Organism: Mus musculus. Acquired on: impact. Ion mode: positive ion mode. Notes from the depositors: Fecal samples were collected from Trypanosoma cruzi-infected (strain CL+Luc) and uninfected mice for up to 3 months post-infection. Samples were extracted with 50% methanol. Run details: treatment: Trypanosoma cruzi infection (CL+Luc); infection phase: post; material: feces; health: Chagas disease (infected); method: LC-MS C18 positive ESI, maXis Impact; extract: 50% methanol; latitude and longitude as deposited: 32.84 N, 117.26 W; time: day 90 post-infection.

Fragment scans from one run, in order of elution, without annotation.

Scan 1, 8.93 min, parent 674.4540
670.959, 100%
671.465, 55%
671.962, 28%
117.095, 19%
133.090, 18%
672.745, 12%
672.464, 11%
672.411, 11%
87.049, 11%
614.749, 10%
115.079, 10%
177.116, 10%
615.079, 9%
157.126, 9%
175.138, 8%
671.755, 8%
89.064, 8%
99.085, 8%
670.455, 7%
393.209, 7%
447.295, 6%
672.935, 6%
433.273, 6%
615.422, 6%
563.373, 5%
233.176, 5%
144.082, 5%
507.315, 5%

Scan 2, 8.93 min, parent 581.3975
117.095, 100%
389.251, 99%
349.190, 98%
175.138, 93%
313.202, 73%
133.092, 72%
523.312, 67%
99.086, 67%
157.126, 65%
115.080, 64%
331.209, 63%
465.271, 63%
447.301, 59%
505.326, 52%
407.227, 51%
305.163, 51%
177.117, 50%
87.048, 49%
89.065, 48%
506.348, 46%
371.244, 45%
564.383, 45%
363.205, 44%
233.174, 44%
299.143, 43%
561.367, 39%

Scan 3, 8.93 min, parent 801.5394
801.531, 100%
117.097, 3%
175.138, 2%
233.177, 2%
115.079, 2%
108.090, 1%
186.129, 1%
767.481, 1%
157.126, 1%
99.086, 1%
651.391, 1%
103.044, 1%
447.291, 1%
389.247, 1%
419.226, 1%
477.310, 1%
505.342, 1%
133.089, 1%
593.350, 1%
709.432, 1%
535.317, 1%
87.048, 1%
781.842, 1%
313.202, 1%
721.493, 1%
772.533, 1%
563.380, 1%
361.188, 1%

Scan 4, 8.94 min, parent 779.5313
117.095, 100%
175.137, 81%
108.090, 75%
157.126, 63%
233.178, 55%
186.129, 42%
99.086, 40%
115.080, 40%
389.256, 33%
166.135, 32%
137.112, 29%
491.289, 28%
157.108, 27%
665.408, 26%
433.242, 26%
505.337, 23%
549.331, 23%
87.050, 23%
723.449, 23%
447.294, 22%
776.502, 22%
133.091, 21%
722.482, 18%
607.361, 18%
273.190, 14%
727.803, 14%
448.300, 13%
166.094, 13%

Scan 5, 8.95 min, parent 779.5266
779.517, 100%
117.096, 3%
175.137, 3%
157.125, 2%
233.176, 2%
87.050, 2%
108.090, 2%
115.080, 2%
99.084, 1%
157.108, 1%
433.240, 1%
137.110, 1%
103.043, 1%
389.249, 1%
447.295, 1%
375.203, 1%
665.407, 1%
186.130, 1%
491.285, 1%
549.332, 1%
505.332, 1%
607.371, 1%
750.512, 1%
133.090, 1%
751.012, 1%
723.452, 1%
563.375, 1%
331.205, 1%

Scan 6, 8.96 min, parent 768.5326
766.832, 100%
765.520, 51%
766.021, 42%
766.520, 22%
117.096, 17%
433.239, 17%
607.374, 15%
549.327, 14%
665.410, 14%
723.448, 13%
375.196, 12%
491.282, 12%
103.044, 11%
87.049, 10%
389.251, 10%
175.136, 9%
115.080, 8%
505.335, 8%
157.126, 8%
161.086, 7%
233.177, 7%
99.084, 6%
447.293, 6%
186.130, 6%
712.796, 6%
608.368, 6%
724.453, 6%
767.031, 6%

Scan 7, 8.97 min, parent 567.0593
363.202, 100%
447.297, 91%
133.090, 83%
117.096, 80%
537.330, 68%
175.138, 62%
505.333, 61%
421.242, 60%
563.380, 58%
479.283, 50%
389.256, 50%
305.160, 47%
115.082, 45%
233.173, 40%
313.202, 39%
176.139, 39%
282.283, 38%
390.255, 38%
310.313, 37%
506.346, 36%
331.212, 33%
487.329, 33%
186.129, 32%
157.128, 32%
87.048, 31%
283.178, 27%
462.288, 27%

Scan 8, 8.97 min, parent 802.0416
802.031, 100%
800.528, 7%
117.095, 6%
115.080, 5%
175.136, 5%
752.496, 4%
157.125, 4%
389.255, 4%
721.985, 4%
505.338, 3%
752.162, 3%
233.177, 3%
101.102, 3%
99.084, 3%
721.492, 3%
108.088, 2%
507.318, 2%
133.088, 2%
447.294, 2%
177.117, 2%
405.248, 2%
797.521, 2%
623.396, 2%
87.049, 2%
753.486, 2%
291.223, 2%
681.442, 2%
563.378, 2%

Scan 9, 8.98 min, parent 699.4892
117.095, 100%
175.137, 68%
447.293, 62%
644.758, 60%
505.335, 53%
645.090, 47%
389.252, 46%
99.084, 40%
233.178, 40%
621.417, 35%
108.090, 35%
87.050, 34%
115.080, 33%
679.459, 30%
645.429, 28%
157.127, 27%
563.382, 26%
157.108, 25%
133.091, 22%
186.129, 20%
331.214, 19%
448.302, 19%
622.430, 18%
371.242, 18%
390.252, 17%
503.326, 14%
313.202, 14%
137.114, 14%

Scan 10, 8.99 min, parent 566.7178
117.095, 100%
108.091, 78%
389.254, 67%
447.296, 65%
537.325, 56%
563.373, 51%
133.089, 42%
115.080, 36%
331.211, 35%
564.362, 34%
175.136, 34%
377.214, 33%
79.068, 32%
310.303, 31%
313.200, 29%
371.243, 29%
493.300, 29%
505.327, 28%
184.890, 27%
124.084, 27%
177.116, 25%
319.177, 25%

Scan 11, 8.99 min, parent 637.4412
635.076, 100%
634.741, 99%
635.411, 58%
635.744, 26%
133.089, 14%
117.096, 14%
175.135, 11%
87.048, 9%
389.251, 7%
233.179, 7%
89.064, 7%
157.125, 6%
505.338, 6%
115.081, 6%
469.295, 6%
99.084, 5%
177.116, 5%
449.276, 4%
447.292, 4%
419.265, 4%
437.235, 4%
634.408, 4%
615.724, 4%
375.235, 3%
635.493, 3%
621.415, 3%
381.240, 3%
491.302, 3%

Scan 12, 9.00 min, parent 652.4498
649.416, 100%
649.756, 93%
650.087, 68%
650.420, 41%
175.135, 26%
630.419, 25%
447.297, 23%
117.094, 22%
650.664, 20%
389.253, 19%
115.079, 18%
133.090, 18%
87.048, 17%
590.401, 16%
455.279, 15%
650.914, 15%
650.750, 14%
89.065, 14%
177.115, 14%
563.375, 13%
630.087, 13%
513.320, 12%
505.334, 12%
590.733, 11%
621.423, 10%
600.371, 10%
539.300, 9%
597.353, 9%

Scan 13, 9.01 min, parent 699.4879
699.479, 100%
175.136, 2%
117.095, 2%
389.252, 2%
447.293, 2%
563.381, 1%
233.178, 1%
505.338, 1%
331.212, 1%
157.127, 1%
679.469, 1%
621.419, 1%
87.049, 1%
313.201, 1%
99.085, 1%
644.756, 1%
115.080, 1%
186.128, 1%
645.097, 1%
157.108, 1%
448.297, 1%
697.433, 1%
133.090, 1%
680.459, 1%

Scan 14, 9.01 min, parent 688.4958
447.295, 100%
505.336, 93%
389.252, 86%
117.095, 75%
563.377, 71%
175.136, 55%
621.417, 52%
679.463, 47%
313.200, 37%
331.210, 37%
233.178, 31%
157.126, 29%
564.381, 27%
506.342, 26%
448.297, 25%
99.084, 25%
186.127, 22%
157.108, 22%
115.080, 22%
390.255, 19%
680.459, 17%
332.217, 16%
255.160, 16%
429.287, 15%
87.048, 14%
371.239, 13%
622.427, 12%
176.139, 12%

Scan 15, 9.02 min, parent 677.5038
674.441, 100%
674.107, 70%
674.777, 61%
117.095, 30%
675.108, 24%
175.137, 23%
108.091, 19%
87.048, 18%
157.126, 17%
675.448, 14%
115.080, 14%
99.084, 10%
233.180, 9%
137.111, 6%
620.068, 4%
103.044, 4%
659.761, 4%
158.131, 4%
659.436, 4%
132.106, 4%
133.090, 4%
619.418, 4%
101.100, 4%
309.229, 4%
166.130, 3%
675.775, 3%
79.068, 3%
367.276, 3%

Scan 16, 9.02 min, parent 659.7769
659.768, 100%
117.095, 4%
175.137, 4%
133.090, 3%
115.080, 3%
447.297, 3%
563.378, 3%
505.334, 3%
657.724, 3%
389.254, 2%
157.126, 2%
655.390, 2%
99.086, 2%
89.065, 2%
233.179, 2%
448.295, 2%
658.069, 2%
605.079, 2%
144.082, 2%
313.199, 1%
103.043, 1%
641.363, 1%
484.306, 1%
604.752, 1%
108.092, 1%
177.116, 1%
506.334, 1%
484.800, 1%

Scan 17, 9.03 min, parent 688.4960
447.296, 100%
117.095, 85%
389.254, 81%
505.337, 80%
563.379, 70%
175.136, 55%
621.421, 49%
331.212, 35%
679.463, 31%
313.201, 30%
115.079, 29%
233.178, 26%
506.340, 26%
564.380, 26%
157.109, 22%
371.243, 21%
157.125, 20%
680.464, 19%
186.128, 19%
448.294, 17%
503.322, 16%
99.085, 15%
561.359, 14%
445.278, 14%
87.048, 13%
622.421, 13%
81.036, 13%
133.090, 12%

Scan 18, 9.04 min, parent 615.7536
117.095, 100%
447.295, 70%
99.085, 69%
393.211, 69%
389.253, 67%
175.136, 55%
115.080, 54%
233.178, 51%
451.255, 50%
133.088, 42%
613.386, 40%
567.335, 39%
87.049, 35%
89.065, 32%
609.382, 30%
612.715, 30%
563.370, 29%
157.125, 28%
433.278, 27%
570.359, 27%
157.110, 27%
435.258, 27%
449.269, 27%
319.177, 26%
419.262, 25%

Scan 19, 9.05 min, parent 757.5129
757.503, 100%
175.136, 5%
117.095, 5%
233.178, 3%
389.254, 3%
447.292, 3%
419.262, 2%
115.080, 2%
535.344, 2%
477.304, 2%
505.333, 2%
651.428, 2%
708.467, 2%
99.085, 2%
621.409, 2%
563.377, 2%
157.126, 2%
361.223, 2%
593.383, 1%
447.255, 1%
709.471, 1%
87.049, 1%
737.484, 1%
679.457, 1%
728.496, 1%
157.107, 1%
331.211, 1%
186.126, 1%

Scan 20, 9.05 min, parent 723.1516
723.141, 100%
721.490, 40%
720.489, 10%
720.984, 9%
117.095, 5%
133.092, 4%
663.437, 4%
664.124, 3%
87.051, 3%
175.135, 3%
720.791, 3%
721.090, 3%
99.086, 3%
115.079, 2%
157.127, 2%
89.062, 2%
668.776, 2%
663.779, 2%
221.141, 2%
177.113, 2%
721.607, 2%
389.247, 2%
108.090, 2%
403.233, 2%
721.362, 2%
429.284, 2%
679.446, 2%

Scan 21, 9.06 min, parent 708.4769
708.467, 100%
706.469, 10%
706.970, 7%
133.089, 4%
648.769, 3%
117.096, 3%
115.081, 2%
87.049, 2%
649.106, 2%
670.459, 2%
99.085, 2%
177.116, 2%
89.065, 2%
695.455, 2%
649.442, 2%
175.136, 2%
157.127, 2%
579.368, 2%
437.238, 1%
461.292, 1%
505.320, 1%
705.462, 1%
144.081, 1%
654.432, 1%
706.744, 1%
166.092, 1%
403.249, 1%
611.362, 1%

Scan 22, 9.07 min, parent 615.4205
357.072, 100%
356.072, 98%
355.072, 81%
285.011, 62%
223.068, 55%
117.096, 50%
389.254, 43%
287.009, 36%
133.090, 35%
175.137, 35%
373.102, 34%
87.050, 32%
224.068, 31%
299.063, 30%
393.211, 30%
505.339, 30%
286.015, 29%
372.104, 29%
447.296, 27%
371.105, 24%
360.032, 24%
115.080, 24%
567.337, 23%
509.296, 23%
451.249, 22%
361.026, 22%
358.070, 22%
233.179, 20%

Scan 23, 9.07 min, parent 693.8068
117.096, 100%
133.089, 64%
115.079, 55%
89.065, 37%
634.092, 36%
679.459, 34%
87.050, 33%
157.127, 32%
99.084, 32%
447.290, 31%
175.136, 31%
505.337, 30%
634.436, 29%
389.252, 27%
691.099, 26%
563.380, 26%
377.215, 25%
177.120, 25%
634.764, 25%
691.450, 24%
691.759, 22%
639.396, 21%
363.205, 21%
639.102, 20%
396.241, 20%
692.092, 20%
454.286, 20%
437.235, 19%

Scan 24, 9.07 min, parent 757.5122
757.502, 100%
117.095, 8%
175.137, 5%
157.125, 5%
115.079, 5%
186.127, 5%
535.343, 4%
389.252, 4%
505.336, 4%
593.384, 4%
361.224, 4%
447.294, 3%
651.426, 3%
709.470, 3%
419.261, 3%
477.302, 3%
99.086, 3%
563.379, 2%
157.108, 2%
233.178, 2%
331.210, 2%
205.148, 2%
708.121, 2%
737.497, 2%
447.266, 2%
621.418, 2%
313.201, 2%
710.476, 2%

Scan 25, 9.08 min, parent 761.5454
758.004, 100%
758.505, 70%
759.006, 24%
117.095, 16%
419.264, 14%
757.503, 13%
447.296, 12%
708.126, 11%
477.303, 11%
175.136, 11%
593.387, 10%
709.473, 10%
708.469, 10%
651.432, 9%
389.255, 9%
361.222, 9%
505.333, 8%
157.127, 8%
759.510, 8%
708.798, 8%
535.345, 7%
233.178, 7%
99.085, 6%
186.128, 6%
563.375, 5%
652.428, 5%
157.106, 5%
710.476, 5%

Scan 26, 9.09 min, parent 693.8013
117.095, 100%
115.079, 84%
175.138, 83%
133.090, 70%
157.126, 54%
89.064, 51%
634.103, 47%
505.332, 44%
99.085, 43%
691.450, 41%
634.427, 41%
667.426, 40%
177.114, 39%
389.252, 36%
87.048, 36%
639.406, 35%
233.174, 35%
639.741, 33%
405.249, 32%
447.293, 32%
634.762, 31%
690.770, 31%
563.372, 31%
449.273, 31%
461.295, 31%
433.272, 30%
463.286, 30%
680.437, 29%

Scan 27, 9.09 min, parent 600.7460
117.096, 100%
133.090, 75%
523.310, 63%
175.137, 57%
87.049, 53%
349.183, 51%
157.127, 50%
505.335, 50%
115.079, 42%
465.270, 42%
447.294, 40%
563.381, 40%
99.085, 36%
389.249, 35%
407.226, 35%
598.396, 32%
598.892, 31%
305.160, 27%
177.116, 27%
363.198, 26%
331.209, 24%
581.349, 23%
327.202, 23%
89.064, 22%
391.229, 21%
537.327, 20%
597.309, 20%

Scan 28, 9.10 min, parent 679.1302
175.136, 100%
117.096, 98%
676.433, 58%
133.091, 55%
157.127, 47%
89.065, 45%
115.080, 43%
99.086, 39%
87.050, 35%
233.179, 33%
619.751, 28%
523.308, 27%
677.443, 26%
177.116, 26%
653.406, 24%
667.419, 24%
677.409, 24%
389.257, 23%
108.090, 22%
449.270, 21%
563.374, 21%
676.182, 20%
447.279, 20%
505.332, 20%
437.232, 18%
619.419, 18%
623.405, 17%
421.246, 17%

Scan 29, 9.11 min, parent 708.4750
708.465, 100%
706.970, 8%
706.458, 6%
117.095, 5%
706.760, 5%
706.419, 5%
175.136, 5%
99.083, 4%
115.080, 4%
649.443, 4%
447.291, 3%
648.764, 3%
157.124, 3%
133.090, 3%
389.249, 3%
177.117, 3%
653.446, 3%
705.465, 3%
649.107, 2%
563.375, 2%
679.452, 2%
108.091, 2%
89.065, 2%
505.338, 2%
654.419, 2%
549.367, 2%
331.208, 2%
693.465, 2%

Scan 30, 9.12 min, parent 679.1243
679.114, 100%
117.094, 5%
87.049, 3%
175.137, 3%
99.085, 3%
108.090, 3%
676.426, 3%
157.126, 2%
133.089, 2%
115.080, 2%
89.064, 2%
177.116, 2%
677.436, 2%
447.290, 2%
505.325, 2%
463.291, 1%
676.095, 1%
349.185, 1%
609.378, 1%
233.177, 1%
521.336, 1%
393.214, 1%
619.418, 1%
676.191, 1%
391.232, 1%
677.082, 1%
639.396, 1%
563.371, 1%
